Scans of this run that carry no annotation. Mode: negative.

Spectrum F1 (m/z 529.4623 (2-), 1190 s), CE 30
m/z, интенсивность [%]
97.0277, 3
97.0333, 3
121.0295, 3
141.0172, 3
201.0251, 4
266.2256, 3
283.2648, 6
365.2686, 8
529.4622, 100
706.5964, 3

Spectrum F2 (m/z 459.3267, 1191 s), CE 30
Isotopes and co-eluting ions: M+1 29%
m/z, интенсивность [%]
51.0385, 5
97.0326, 3
459.3269, 100

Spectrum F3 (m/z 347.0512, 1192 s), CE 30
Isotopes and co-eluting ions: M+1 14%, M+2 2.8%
m/z, интенсивность [%]
92.0749, 3
96.9605, 4
97.0291, 3
119.9467, 3
121.0296, 100
203.0333, 13
265.0486, 22
265.1479, 45

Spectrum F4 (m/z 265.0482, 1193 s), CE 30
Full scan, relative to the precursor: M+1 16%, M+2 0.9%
m/z, интенсивность [%]
96.9601, 23
121.0295, 100
265.0498, 5

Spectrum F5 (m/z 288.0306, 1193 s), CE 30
m/z, интенсивность [%]
59.0137, 100
61.9883, 19
158.9391, 5
203.9737, 8
206.0075, 7
227.9738, 11
229.9896, 2
260.9701, 2
288.0305, 4

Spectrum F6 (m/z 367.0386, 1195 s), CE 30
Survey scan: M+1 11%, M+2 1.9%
m/z, интенсивность [%]
59.0138, 13
97.0300, 4
121.0296, 100
141.0169, 10
203.0332, 42
285.2715, 3

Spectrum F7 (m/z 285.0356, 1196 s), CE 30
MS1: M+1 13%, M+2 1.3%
m/z, интенсивность [%]
59.0137, 11
121.0296, 100
141.0168, 5
203.0332, 31

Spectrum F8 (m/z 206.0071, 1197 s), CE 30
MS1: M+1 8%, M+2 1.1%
m/z, интенсивность [%]
61.9883, 100

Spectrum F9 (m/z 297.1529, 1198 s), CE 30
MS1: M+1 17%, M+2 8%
m/z, интенсивность [%]
95.9042, 1
97.0330, 3
119.9810, 2
121.0293, 3
165.1174, 1
183.0123, 4
191.2432, 1
297.1530, 100

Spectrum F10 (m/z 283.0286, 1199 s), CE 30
m/z, интенсивность [%]
59.0138, 38
201.0257, 100

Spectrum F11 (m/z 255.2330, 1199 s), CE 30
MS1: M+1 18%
m/z, интенсивность [%]
71.6409, 1
255.2331, 100

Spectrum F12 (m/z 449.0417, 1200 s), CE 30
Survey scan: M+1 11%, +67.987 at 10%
m/z, интенсивность [%]
59.0137, 16
65.0078, 6
82.9920, 7
97.0310, 13
121.0295, 98
141.0171, 36
188.0940, 6
203.0332, 100
308.8007, 7
441.8827, 7

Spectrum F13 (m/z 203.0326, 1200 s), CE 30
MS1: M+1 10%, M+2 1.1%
m/z, интенсивность [%]
59.0137, 4
121.0296, 100

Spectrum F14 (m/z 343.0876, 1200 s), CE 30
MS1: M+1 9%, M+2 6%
m/z, интенсивность [%]
59.0138, 100
97.0275, 2
116.9732, 5
121.0297, 10
178.9886, 15
199.0096, 2
199.0466, 4
203.0316, 2
241.0198, 6
241.0565, 25

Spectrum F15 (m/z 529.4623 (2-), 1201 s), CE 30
m/z, интенсивность [%]
85.1722, 2
92.5093, 2
97.0279, 4
221.3968, 2
283.2644, 7
314.9464, 3
365.2677, 5
529.4619, 100
1041.6533, 4

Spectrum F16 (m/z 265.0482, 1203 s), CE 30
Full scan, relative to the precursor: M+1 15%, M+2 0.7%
m/z, интенсивность [%]
71.9991, 3
96.9602, 23
121.0296, 100
265.0497, 5

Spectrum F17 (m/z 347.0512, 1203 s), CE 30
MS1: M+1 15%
m/z, интенсивность [%]
59.0136, 5
61.9884, 4
96.9599, 6
97.0275, 3
97.0330, 3
121.0296, 100
203.0333, 9
261.7225, 3
265.0488, 19
265.1479, 44

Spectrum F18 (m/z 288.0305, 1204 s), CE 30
m/z, интенсивность [%]
59.0138, 100
61.9883, 20
97.0319, 3
115.9210, 2
158.9389, 7
203.9730, 9
206.0077, 6
227.9737, 8
260.9710, 2
288.0309, 4

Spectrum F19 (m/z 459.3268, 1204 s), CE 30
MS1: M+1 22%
m/z, интенсивность [%]
51.0384, 5
92.9278, 3
97.0286, 6
97.0338, 3
459.3272, 100

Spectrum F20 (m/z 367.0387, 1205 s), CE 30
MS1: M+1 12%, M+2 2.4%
m/z, интенсивность [%]
59.0138, 9
90.0250, 2
97.0276, 2
121.0296, 100
141.0168, 11
201.0767, 2
203.0331, 43
285.2725, 4

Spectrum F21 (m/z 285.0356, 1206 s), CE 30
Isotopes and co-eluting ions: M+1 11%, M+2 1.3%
m/z, интенсивность [%]
59.0137, 11
121.0295, 100
141.0171, 5
203.0332, 30

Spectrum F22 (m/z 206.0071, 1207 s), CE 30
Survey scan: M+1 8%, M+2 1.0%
m/z, интенсивность [%]
61.9883, 100

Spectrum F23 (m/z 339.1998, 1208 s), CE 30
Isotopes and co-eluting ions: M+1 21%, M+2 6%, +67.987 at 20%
m/z, интенсивность [%]
59.0674, 1
92.9280, 2
97.0274, 1
97.0331, 1
183.0123, 4
191.8314, 1
257.2410, 1
303.9938, 1
339.2000, 100

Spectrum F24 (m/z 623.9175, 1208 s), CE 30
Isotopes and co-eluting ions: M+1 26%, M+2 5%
m/z, интенсивность [%]
59.0137, 100
93.0944, 24
97.0293, 61
188.9491, 39
232.9756, 78
244.9766, 58
335.9115, 31
341.2520, 30
521.0991, 29
543.7468, 27

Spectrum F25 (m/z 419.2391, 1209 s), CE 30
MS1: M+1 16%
m/z, интенсивность [%]
59.0137, 50
97.0288, 13
141.0171, 33
179.9953, 7
196.9808, 9
255.2334, 100
337.2366, 55
361.4359, 9
387.2756, 20

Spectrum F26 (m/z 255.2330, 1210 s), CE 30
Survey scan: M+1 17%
m/z, интенсивность [%]
255.1781, 1
255.2331, 100
255.2892, 1

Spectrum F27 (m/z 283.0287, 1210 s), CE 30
m/z, интенсивность [%]
59.0137, 46
201.0257, 100

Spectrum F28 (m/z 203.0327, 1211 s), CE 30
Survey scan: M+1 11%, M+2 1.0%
m/z, интенсивность [%]
59.0137, 4
121.0295, 100

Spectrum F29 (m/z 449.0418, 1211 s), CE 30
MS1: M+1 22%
m/z, интенсивность [%]
59.0136, 14
97.0323, 8
121.0295, 100
141.0169, 24
203.0335, 82
250.9402, 6
251.2000, 6
319.0958, 7
381.8439, 6

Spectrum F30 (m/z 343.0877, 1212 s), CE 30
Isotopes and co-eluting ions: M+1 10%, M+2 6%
m/z, интенсивность [%]
59.0137, 100
97.0291, 3
116.9727, 6
121.0218, 2
121.0293, 10
178.9889, 15
199.0090, 2
199.0448, 2
241.0198, 5
241.0563, 24

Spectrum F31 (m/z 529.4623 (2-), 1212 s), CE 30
m/z, интенсивность [%]
97.0279, 3
119.9475, 3
121.0296, 5
141.0165, 4
161.3232, 3
201.0251, 4
283.2653, 4
365.2671, 7
529.4620, 100
620.6147, 3

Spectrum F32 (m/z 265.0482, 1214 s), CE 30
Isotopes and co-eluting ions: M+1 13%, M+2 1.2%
m/z, интенсивность [%]
96.9601, 20
121.0295, 100
265.0500, 5

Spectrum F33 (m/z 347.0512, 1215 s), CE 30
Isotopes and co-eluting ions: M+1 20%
m/z, интенсивность [%]
59.0136, 3
61.9884, 5
96.0475, 3
96.9604, 4
97.0293, 6
121.0296, 100
203.0324, 11
263.0087, 3
265.0471, 21
265.1478, 44

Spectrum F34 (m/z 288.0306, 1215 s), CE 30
m/z, интенсивность [%]
59.0137, 100
61.9883, 21
158.9389, 7
203.9728, 8
206.0072, 7
227.9737, 8
228.9812, 2
288.0319, 3

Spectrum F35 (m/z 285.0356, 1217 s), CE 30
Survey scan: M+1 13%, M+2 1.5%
m/z, интенсивность [%]
59.0137, 12
71.9152, 4
97.0296, 3
121.0296, 100
141.0168, 6
203.0332, 30

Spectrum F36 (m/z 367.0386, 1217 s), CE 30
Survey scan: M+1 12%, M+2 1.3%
m/z, интенсивность [%]
59.0138, 12
97.0297, 3
121.0296, 100
141.0169, 8
203.0333, 41
285.2723, 2

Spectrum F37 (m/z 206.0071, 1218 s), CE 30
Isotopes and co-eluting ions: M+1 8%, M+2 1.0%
m/z, интенсивность [%]
61.9883, 100

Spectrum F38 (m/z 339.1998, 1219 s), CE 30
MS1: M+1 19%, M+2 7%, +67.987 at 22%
m/z, интенсивность [%]
59.0135, 1
65.9105, 1
92.9280, 2
97.0298, 2
121.0301, 1
150.8862, 1
183.0127, 3
257.2394, 2
269.1292, 1
339.2000, 100

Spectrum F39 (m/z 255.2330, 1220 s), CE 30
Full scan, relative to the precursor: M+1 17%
m/z, интенсивность [%]
255.1782, 1
255.2331, 100
255.2887, 1

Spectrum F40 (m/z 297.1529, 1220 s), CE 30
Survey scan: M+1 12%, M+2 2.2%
m/z, интенсивность [%]
59.0137, 1
97.0274, 2
97.0328, 2
121.0292, 1
129.9277, 1
183.0126, 4
297.1531, 100

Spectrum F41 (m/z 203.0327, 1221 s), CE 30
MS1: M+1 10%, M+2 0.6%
m/z, интенсивность [%]
59.0137, 4
121.0295, 100

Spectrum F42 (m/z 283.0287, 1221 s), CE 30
m/z, интенсивность [%]
59.0137, 50
201.0256, 100

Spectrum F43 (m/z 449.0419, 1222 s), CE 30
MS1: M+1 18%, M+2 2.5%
m/z, интенсивность [%]
59.0138, 13
83.0062, 5
97.0299, 12
121.0295, 100
141.0080, 6
141.0168, 34
203.0332, 83

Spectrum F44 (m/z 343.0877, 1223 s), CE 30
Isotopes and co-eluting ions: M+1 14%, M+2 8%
m/z, интенсивность [%]
59.0137, 100
97.0291, 5
116.9726, 6
121.0297, 12
178.9885, 19
199.0454, 3
241.0196, 4
241.0563, 28
283.2633, 3

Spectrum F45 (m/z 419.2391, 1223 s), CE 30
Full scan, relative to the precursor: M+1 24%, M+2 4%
m/z, интенсивность [%]
59.0137, 43
97.0287, 11
141.0173, 27
216.9809, 11
231.1449, 7
255.2331, 100
337.2369, 58

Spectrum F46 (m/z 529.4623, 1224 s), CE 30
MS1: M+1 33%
m/z, интенсивность [%]
95.9340, 12
97.0317, 24
124.0013, 12
164.9072, 12
181.2265, 11
245.3041, 12
283.2659, 19
365.2668, 16
490.7894, 16
529.4626, 100

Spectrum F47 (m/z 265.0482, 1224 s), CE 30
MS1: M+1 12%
m/z, интенсивность [%]
96.9601, 21
121.0295, 100
265.0490, 5

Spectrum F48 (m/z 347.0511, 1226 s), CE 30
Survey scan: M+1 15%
m/z, интенсивность [%]
59.0137, 5
96.9601, 5
97.0295, 5
121.0296, 100
145.0569, 3
203.0331, 15
265.0493, 23
265.1483, 48
282.8325, 3
315.0707, 3

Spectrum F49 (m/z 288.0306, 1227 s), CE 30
m/z, интенсивность [%]
59.0138, 100
61.9883, 21
158.9392, 5
185.9630, 2
203.9731, 7
206.0076, 5
227.9734, 8
229.9888, 3
288.0309, 4

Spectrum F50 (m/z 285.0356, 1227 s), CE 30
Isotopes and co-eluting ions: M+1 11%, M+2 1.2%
m/z, интенсивность [%]
59.0137, 12
121.0296, 100
141.0171, 5
203.0334, 30

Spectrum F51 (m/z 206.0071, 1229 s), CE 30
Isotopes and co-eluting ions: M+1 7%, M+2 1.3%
m/z, интенсивность [%]
61.9883, 100

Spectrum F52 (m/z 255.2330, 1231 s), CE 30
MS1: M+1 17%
m/z, интенсивность [%]
255.1781, 1
255.2331, 100
255.2891, 1

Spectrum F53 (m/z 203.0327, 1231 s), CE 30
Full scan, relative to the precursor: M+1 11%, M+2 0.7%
m/z, интенсивность [%]
59.0137, 4
121.0295, 100

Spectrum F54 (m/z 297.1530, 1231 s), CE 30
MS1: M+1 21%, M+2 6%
m/z, интенсивность [%]
52.0698, 1
61.0449, 2
89.1120, 1
97.0279, 1
121.0295, 1
183.0124, 5
184.0200, 2
187.1239, 1
250.2174, 1
297.1531, 100

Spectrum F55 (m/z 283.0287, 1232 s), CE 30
m/z, интенсивность [%]
59.0137, 42
118.9693, 12
201.0257, 100

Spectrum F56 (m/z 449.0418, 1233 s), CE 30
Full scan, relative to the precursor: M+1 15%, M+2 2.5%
m/z, интенсивность [%]
59.0137, 22
75.8832, 7
97.0299, 12
121.0297, 90
141.0166, 40
203.0332, 100
246.2618, 7
289.1621, 7
367.3570, 9
399.9882, 7

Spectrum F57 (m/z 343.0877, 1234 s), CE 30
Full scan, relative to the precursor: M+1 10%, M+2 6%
m/z, интенсивность [%]
59.0137, 100
97.0315, 4
116.9723, 6
121.0296, 8
178.9884, 19
199.0089, 6
199.0464, 3
241.0194, 7
241.0562, 30
283.2631, 3

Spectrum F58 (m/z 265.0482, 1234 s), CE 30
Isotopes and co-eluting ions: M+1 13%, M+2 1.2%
m/z, интенсивность [%]
96.9602, 23
121.0296, 100
265.0488, 5

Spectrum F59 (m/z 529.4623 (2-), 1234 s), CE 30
m/z, интенсивность [%]
94.1900, 3
97.0306, 5
121.0297, 4
141.0177, 5
201.0257, 4
283.2644, 7
365.2677, 8
477.9379, 3
529.4623, 100
766.7130, 3

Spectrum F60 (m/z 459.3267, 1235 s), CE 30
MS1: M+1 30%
m/z, интенсивность [%]
51.0385, 5
84.9655, 3
97.0276, 3
97.0331, 4
112.0007, 3
146.9667, 3
459.3270, 100

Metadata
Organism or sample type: Mus musculus
Instrument: Thermo Q Exactive Plus Orbitrap
Method: negative ionization, reversed phase lipidomics
Time: 48 hours after transfection
Strain: N2A Piezo1 knockout cell line
Material: Neuro2A cells
Sample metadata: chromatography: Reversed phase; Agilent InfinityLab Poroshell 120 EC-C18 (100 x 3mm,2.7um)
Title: Analysis of lipid profiles of N2A-Pz1-KO cells expressing tdTOMATO-vector (mock), TMEM120A, or TMEM120B
Repository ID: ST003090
